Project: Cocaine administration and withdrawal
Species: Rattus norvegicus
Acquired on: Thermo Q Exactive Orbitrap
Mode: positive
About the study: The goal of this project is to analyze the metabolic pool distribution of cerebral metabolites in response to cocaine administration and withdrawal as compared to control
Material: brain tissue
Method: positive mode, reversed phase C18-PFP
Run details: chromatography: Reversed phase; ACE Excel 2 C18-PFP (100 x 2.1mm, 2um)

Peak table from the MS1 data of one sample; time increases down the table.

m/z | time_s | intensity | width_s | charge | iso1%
290.2 | 269 | 7.5e4 | 2 | - | -
490.1 | 269 | 4.2e4 | 2 | - | -
506.4 | 269 | 4.2e4 | 2 | - | -
658.5 | 269 | 4.1e4 | 2 | - | -
291.2 | 269 | 3.2e4 | 2 | - | -
493.8 | 269 | 3.0e4 | 2 | - | -
289.2 | 269 | 2.7e4 | 2 | - | -
155.1 | 269 | 4.9e4 | 66 | - | -
518.6 | 269 | 4.9e4 | 4 | - | -
236.1 | 269 | 3.2e4 | 3 | - | -
505.3 | 269 | 2.8e4 | 4 | - | -
678.8 | 269 | 2.2e4 | 2 | - | -
518.0 | 269 | 9.6e4 | 2 | - | -
204.1 | 269 | 6.4e4 | 16 | - | -
500.9 | 269 | 4.7e4 | 3 | - | -
519.3 | 269 | 3.9e4 | 3 | - | -
884.5 | 269 | 3.6e4 | 3 | - | -
673.2 | 269 | 2.6e4 | 3 | 1 | 51
510.5 | 269 | 2.4e4 | 2 | - | -
520.4 | 270 | 3.3e4 | 3 | - | -
700.6 | 270 | 2.4e4 | 3 | - | -
514.3 | 270 | 2.1e4 | 4 | - | -
529.1 | 270 | 8.6e4 | 2 | 1 | 30
699.3 | 270 | 6.8e4 | 2 | - | -
516.2 | 270 | 6.2e4 | 2 | 1 | 34
283.9 | 270 | 6.1e4 | 3 | - | -
512.3 | 270 | 5.7e4 | 3 | 1 | 49
464.3 | 270 | 5.6e4 | 2 | - | -
466.7 | 270 | 5.6e4 | 3 | - | -
530.3 | 270 | 5.1e4 | 2 | - | -
525.4 | 270 | 4.4e4 | 2 | - | -
470.3 | 270 | 4.0e4 | 2 | - | -
390.3 | 270 | 3.3e4 | 2 | - | -
389.4 | 270 | 3.3e4 | 5 | - | -
285.0 | 270 | 2.9e4 | 3 | - | -
693.6 | 270 | 2.7e4 | 2 | - | -
372.4 | 270 | 2.7e4 | 2 | - | -
347.0 | 270 | 2.4e4 | 3 | - | -
463.2 | 270 | 2.3e4 | 3 | - | -
451.2 | 270 | 2.2e4 | 4 | - | -
338.0 | 270 | 2.2e4 | 3 | - | -
387.1 | 270 | 2.2e4 | 2 | - | -
365.0 | 270 | 2.2e4 | 4 | - | -
465.7 | 271 | 7.9e4 | 3 | - | -
449.5 | 271 | 6.0e4 | 3 | 1 | 36
448.4 | 271 | 4.6e4 | 3 | - | -
254.7 | 271 | 4.4e4 | 3 | - | -
511.9 | 271 | 4.0e4 | 3 | - | -
526.2 | 271 | 3.4e4 | 3 | - | -
368.3 | 271 | 2.5e4 | 2 | - | -
472.8 | 271 | 2.4e4 | 2 | 1 | 40
904.7 | 271 | 2.2e4 | 3 | - | -
702.5 | 271 | 2.1e4 | 3 | - | -
541.2 | 271 | 7.1e4 | 2 | 1 | 37
714.0 | 271 | 6.7e4 | 2 | - | -
434.0 | 271 | 6.6e4 | 3 | - | -
535.8 | 271 | 5.3e4 | 4 | - | -
268.0 | 271 | 5.3e4 | 2 | - | -
531.4 | 271 | 5.3e4 | 2 | 1 | 40
542.5 | 271 | 4.3e4 | 4 | 1 | 52
254.3 | 271 | 4.1e4 | 3 | - | -
232.1 | 271 | 4.0e4 | 4 | - | -
384.2 | 271 | 3.4e4 | 6 | - | -
536.8 | 271 | 3.4e4 | 2 | - | -
708.2 | 271 | 3.3e4 | 2 | 1 | 43
317.1 | 271 | 3.3e4 | 3 | - | -
955.9 | 271 | 2.9e4 | 5 | - | -
546.2 | 271 | 2.6e4 | 3 | - | -
926.4 | 271 | 2.4e4 | 3 | - | -
523.2 | 271 | 2.3e4 | 3 | - | -
208.1 | 272 | 9.8e4 | 4 | - | -
231.2 | 272 | 7.5e4 | 3 | - | -
255.5 | 272 | 7.5e4 | 1 | - | -
550.7 | 272 | 7.1e4 | 4 | - | -
552.2 | 272 | 5.5e4 | 2 | 1 | 55
268.9 | 272 | 3.2e4 | 4 | - | -
267.2 | 272 | 2.8e4 | 4 | - | -
340.1 | 272 | 2.8e4 | 3 | - | -
319.1 | 272 | 2.4e4 | 3 | - | -
551.0 | 272 | 8.5e4 | 3 | - | -
728.7 | 272 | 5.1e4 | 2 | - | -
432.4 | 272 | 2.7e4 | 2 | - | -
548.3 | 272 | 2.5e4 | 3 | - | -
543.1 | 272 | 2.2e4 | 4 | - | -
549.2 | 272 | 5.4e4 | 2 | - | -
558.9 | 272 | 3.0e4 | 3 | - | -
538.2 | 272 | 3.0e4 | 2 | - | -
745.0 | 272 | 2.8e4 | 2 | 1 | 38
861.3 | 272 | 2.2e4 | 2 | - | -
558.5 | 273 | 3.8e4 | 3 | - | -
557.8 | 273 | 3.4e4 | 3 | - | -
320.2 | 273 | 2.9e4 | 3 | - | -
544.8 | 273 | 2.9e4 | 3 | - | -
283.1 | 273 | 2.8e4 | 6 | - | -
564.2 | 273 | 2.2e4 | 3 | - | -
573.1 | 273 | 9.5e4 | 2 | 1 | 51
175.0 | 273 | 5.2e4 | 47 | - | -
560.2 | 273 | 5.0e4 | 3 | - | -
568.9 | 273 | 4.3e4 | 2 | 1 | 41
268.4 | 273 | 3.7e4 | 3 | - | -
555.8 | 273 | 3.1e4 | 2 | 1 | 51
241.3 | 273 | 2.6e4 | 4 | - | -
564.8 | 273 | 2.5e4 | 3 | - | -
330.9 | 274 | 5.9e4 | 2 | - | -
314.1 | 274 | 4.0e4 | 2 | - | -
566.7 | 274 | 3.1e4 | 2 | - | -
332.0 | 274 | 2.9e4 | 3 | - | -
315.1 | 274 | 2.8e4 | 3 | - | -
92.5 | 274 | 2.8e4 | 3 | - | -
337.2 | 274 | 2.3e4 | 2 | - | -
335.9 | 274 | 2.3e4 | 3 | - | -
567.9 | 274 | 2.1e4 | 4 | - | -
569.5 | 274 | 2.1e4 | 3 | - | -
584.2 | 274 | 8.2e4 | 2 | 1 | 48
967.2 | 274 | 6.8e4 | 2 | - | -
261.2 | 274 | 4.6e4 | 3 | - | -
575.3 | 274 | 4.3e4 | 3 | 1 | 46
772.5 | 274 | 3.7e4 | 3 | 1 | 27
570.8 | 274 | 3.2e4 | 2 | - | -
868.7 | 274 | 3.0e4 | 2 | - | -
586.6 | 274 | 2.8e4 | 2 | 1 | 45
579.7 | 274 | 2.7e4 | 2 | - | -
329.7 | 274 | 2.6e4 | 6 | - | -
595.1 | 275 | 5.9e4 | 2 | 1 | 60
590.8 | 275 | 5.1e4 | 1 | - | -
239.2 | 275 | 5.0e4 | 3 | - | -
583.6 | 275 | 2.9e4 | 3 | - | -
571.6 | 275 | 2.4e4 | 2 | - | -
787.7 | 275 | 2.2e4 | 3 | - | -
582.3 | 275 | 3.4e4 | 3 | - | -
578.1 | 275 | 3.3e4 | 2 | - | -
606.2 | 275 | 7.3e4 | 3 | 1 | 21
601.9 | 275 | 3.8e4 | 3 | 1 | 49
485.6 | 275 | 2.9e4 | 3 | - | -
86.5 | 275 | 2.5e4 | 3 | - | -
802.7 | 275 | 2.1e4 | 3 | 1 | 79
212.3 | 276 | 3.3e4 | 15 | - | -
593.7 | 276 | 2.4e4 | 2 | - | -
623.8 | 276 | 3.3e4 | 2 | 1 | 46
492.1 | 276 | 3.3e4 | 4 | 1 | 51
816.9 | 276 | 2.8e4 | 4 | - | -
604.1 | 276 | 2.6e4 | 2 | - | -
600.1 | 276 | 2.2e4 | 4 | - | -
627.9 | 277 | 4.3e4 | 3 | - | -
497.6 | 277 | 3.6e4 | 2 | 1 | 51
618.9 | 277 | 2.1e4 | 2 | - | -
622.0 | 277 | 5.4e4 | 2 | - | -
626.2 | 277 | 2.6e4 | 2 | 1 | 57
516.2 | 277 | 2.4e4 | 4 | - | -
506.3 | 277 | 2.4e4 | 3 | - | -
502.7 | 277 | 2.2e4 | 3 | - | -
254.2 | 277 | 2.1e4 | 4 | - | -
317.4 | 278 | 4.5e4 | 2 | - | -
630.4 | 278 | 3.5e4 | 3 | 1 | 38
650.8 | 278 | 2.3e4 | 4 | - | -
316.3 | 278 | 3.2e4 | 3 | - | -
533.6 | 278 | 2.9e4 | 2 | 1 | 54
648.7 | 278 | 2.9e4 | 4 | - | -
637.2 | 278 | 2.4e4 | 3 | - | -
315.3 | 278 | 2.2e4 | 3 | - | -
245.1 | 278 | 2.1e4 | 2 | - | -
542.4 | 279 | 2.8e4 | 3 | - | -
963.0 | 279 | 2.7e4 | 2 | - | -
532.3 | 279 | 2.6e4 | 2 | - | -
648.2 | 279 | 2.4e4 | 3 | - | -
529.0 | 279 | 2.2e4 | 4 | - | -
524.1 | 279 | 2.8e4 | 3 | - | -
679.9 | 279 | 3.5e4 | 2 | - | -
536.2 | 279 | 2.8e4 | 3 | - | -
666.2 | 279 | 2.2e4 | 3 | - | -
545.2 | 280 | 6.1e4 | 1 | - | -
694.4 | 280 | 4.0e4 | 2 | - | -
920.2 | 280 | 3.0e4 | 2 | - | -
554.3 | 280 | 2.9e4 | 3 | - | -
681.2 | 280 | 2.6e4 | 3 | - | -
552.5 | 280 | 2.3e4 | 2 | - | -
219.1 | 280 | 2.3e4 | 2 | - | -
887.2 | 280 | 9.1e4 | 4 | - | -
569.5 | 280 | 4.6e4 | 4 | - | -
559.9 | 280 | 4.5e4 | 3 | - | -
564.1 | 280 | 2.9e4 | 2 | - | -
567.8 | 281 | 6.4e4 | 3 | - | -
550.6 | 281 | 3.2e4 | 4 | - | -
716.2 | 281 | 5.2e4 | 1 | - | -
205.9 | 281 | 2.9e4 | 3 | - | -
974.1 | 281 | 2.4e4 | 4 | - | -
576.8 | 282 | 8.2e4 | 2 | - | -
586.3 | 282 | 8.1e4 | 2 | 1 | 25
242.1 | 282 | 5.7e4 | 3 | - | -
738.4 | 282 | 3.9e4 | 1 | - | -
583.8 | 282 | 3.8e4 | 3 | - | -
727.4 | 282 | 3.7e4 | 2 | - | -
571.6 | 282 | 3.3e4 | 3 | - | -
131.3 | 282 | 2.3e4 | 4 | - | -
725.6 | 282 | 2.3e4 | 4 | - | -
595.2 | 282 | 7.9e4 | 3 | 1 | 54
599.7 | 282 | 5.9e4 | 3 | - | -
580.2 | 282 | 5.0e4 | 2 | - | -
590.6 | 282 | 4.0e4 | 2 | - | -
490.1 | 282 | 2.8e4 | 3 | - | -
